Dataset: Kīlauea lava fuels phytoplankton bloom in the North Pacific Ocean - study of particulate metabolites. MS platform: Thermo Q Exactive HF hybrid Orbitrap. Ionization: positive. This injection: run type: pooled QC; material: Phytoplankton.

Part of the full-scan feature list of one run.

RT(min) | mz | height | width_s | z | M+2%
8.95 | 122.619 | 8.6e4 | 6 | - | -
8.95 | 307.227 | 6.8e4 | 3 | - | -
8.95 | 139.104 | 6.3e4 | 5 | - | -
8.95 | 214.255 | 5.8e4 | 4 | - | -
8.95 | 110.082 | 4.8e4 | 9 | - | -
8.95 | 155.092 | 3.3e4 | 7 | - | -
8.96 | 102.088 | 1.6e5 | 5 | - | -
8.96 | 145.073 | 7.6e4 | 7 | - | -
8.96 | 244.227 | 7.2e4 | 4 | - | -
8.96 | 267.195 | 6.6e4 | 15 | - | -
8.96 | 125.045 | 5.9e4 | 29 | - | -
8.96 | 167.127 | 4.6e4 | 7 | - | -
8.96 | 147.074 | 3.3e4 | 16 | - | -
8.97 | 249.149 | 8.8e4 | 4 | - | -
8.97 | 197.154 | 3.8e4 | 37 | - | -
8.98 | 315.191 | 5.9e5 | 3 | 1 | -
8.98 | 193.103 | 2.3e5 | 3 | - | -
8.98 | 359.243 | 2.0e5 | 3 | 1 | -
8.98 | 124.041 | 1.6e5 | 12 | - | -
8.98 | 134.090 | 1.2e5 | 3 | - | -
8.98 | 311.185 | 9.7e4 | 3 | - | -
8.98 | 101.985 | 8.7e4 | 19 | - | -
8.98 | 136.100 | 6.6e4 | 3 | - | -
8.98 | 164.101 | 5.7e4 | 3 | - | -
8.99 | 313.179 | 1.8e5 | 3 | - | -
8.99 | 231.138 | 9.1e4 | 4 | - | -
8.99 | 355.175 | 4.3e4 | 4 | - | -
8.99 | 191.089 | 3.2e4 | 2 | - | -
8.99 | 268.179 | 3.1e4 | 3 | - | -
9.00 | 307.096 | 6.7e4 | 4 | - | -
9.00 | 153.127 | 3.9e4 | 17 | - | -
9.00 | 119.086 | 3.2e4 | 16 | - | -
9.02 | 95.044 | 3.1e5 | 4 | - | -
9.02 | 131.035 | 6.2e4 | 11 | - | -
9.02 | 207.174 | 3.5e4 | 3 | - | -
9.03 | 193.063 | 4.0e4 | 17 | - | -
9.03 | 209.154 | 3.4e4 | 4 | - | -
9.03 | 218.212 | 3.2e4 | 32 | - | -
9.03 | 92.037 | 2.4e5 | 18 | - | -
9.03 | 221.077 | 9.8e4 | 11 | - | -
9.03 | 269.211 | 3.3e4 | 4 | - | -
9.04 | 168.961 | 9.0e4 | 720 | - | -
9.04 | 90.009 | 4.7e4 | 6 | - | -
9.05 | 143.011 | 2.9e5 | 416 | - | -
9.05 | 274.511 | 1.9e5 | 3 | - | -
9.05 | 291.122 | 9.9e4 | 3 | - | -
9.05 | 102.092 | 8.1e4 | 6 | - | -
9.05 | 104.107 | 5.0e4 | 6 | - | -
9.05 | 220.079 | 4.0e4 | 29 | - | -
9.05 | 213.018 | 3.7e4 | 33 | - | -
9.06 | 90.526 | 5.9e5 | 101 | - | -
9.06 | 140.021 | 5.6e5 | 441 | - | -
9.06 | 157.028 | 2.6e5 | 378 | - | -
9.06 | 113.036 | 1.7e5 | 14 | - | -
9.06 | 256.264 | 9.5e4 | 3 | - | -
9.06 | 296.256 | 5.5e4 | 3 | - | -
9.06 | 112.520 | 4.2e4 | 10 | - | -
9.07 | 111.541 | 4.7e5 | 327 | - | -
9.07 | 143.060 | 2.5e5 | 70 | - | -
9.07 | 111.538 | 1.0e5 | 9 | - | -
9.07 | 273.104 | 5.6e4 | 5 | - | -
9.07 | 209.037 | 4.9e4 | 329 | - | -
9.07 | 225.987 | 3.1e4 | 21 | - | -
9.08 | 254.986 | 5.2e4 | 7 | - | -
9.08 | 99.014 | 5.1e4 | 10 | - | -
9.08 | 112.520 | 4.2e4 | 6 | - | -
9.08 | 99.988 | 3.4e4 | 7 | - | -
9.08 | 174.999 | 3.2e4 | 5 | - | -
9.09 | 186.222 | 1.6e5 | 5 | - | -
9.09 | 275.451 | 5.6e4 | 5 | - | -
9.09 | 318.281 | 4.7e4 | 4 | - | -
9.09 | 181.041 | 3.9e4 | 59 | - | -
9.09 | 94.546 | 2.7e5 | 86 | - | -
9.09 | 179.126 | 4.2e4 | 114 | - | -
9.09 | 133.530 | 4.1e4 | 5 | - | -
9.10 | 90.009 | 4.3e4 | 3 | - | -
9.11 | 101.060 | 3.8e4 | 30 | - | -
9.11 | 274.517 | 3.6e4 | 4 | - | -
9.12 | 272.222 | 2.2e5 | 3 | - | -
9.12 | 101.980 | 1.6e5 | 10 | - | -
9.12 | 255.196 | 7.2e4 | 3 | - | -
9.12 | 208.615 | 6.7e4 | 3 | - | -
9.12 | 214.253 | 4.8e4 | 15 | - | -
9.12 | 226.991 | 4.5e4 | 5 | - | -
9.12 | 196.152 | 3.2e4 | 7 | - | -
9.13 | 393.286 | 6.9e5 | 3 | 1 | -
9.13 | 376.259 | 6.3e5 | 3 | 1 | -
9.13 | 209.190 | 1.8e5 | 3 | - | -
9.13 | 286.942 | 1.7e5 | 407 | - | -
9.13 | 421.317 | 1.2e5 | 3 | - | -
9.13 | 254.212 | 9.9e4 | 3 | - | -
9.13 | 398.242 | 7.8e4 | 2 | - | -
9.13 | 309.170 | 6.8e4 | 2 | - | -
9.13 | 115.557 | 4.5e4 | 35 | - | -
9.14 | 99.014 | 4.5e4 | 16 | - | -
9.14 | 99.056 | 3.4e4 | 44 | - | -
9.14 | 392.288 | 3.3e4 | 5 | - | -
9.14 | 209.154 | 3.2e4 | 11 | - | -
9.14 | 170.981 | 3.2e4 | 16 | - | -
9.14 | 176.972 | 3.2e4 | 17 | - | -
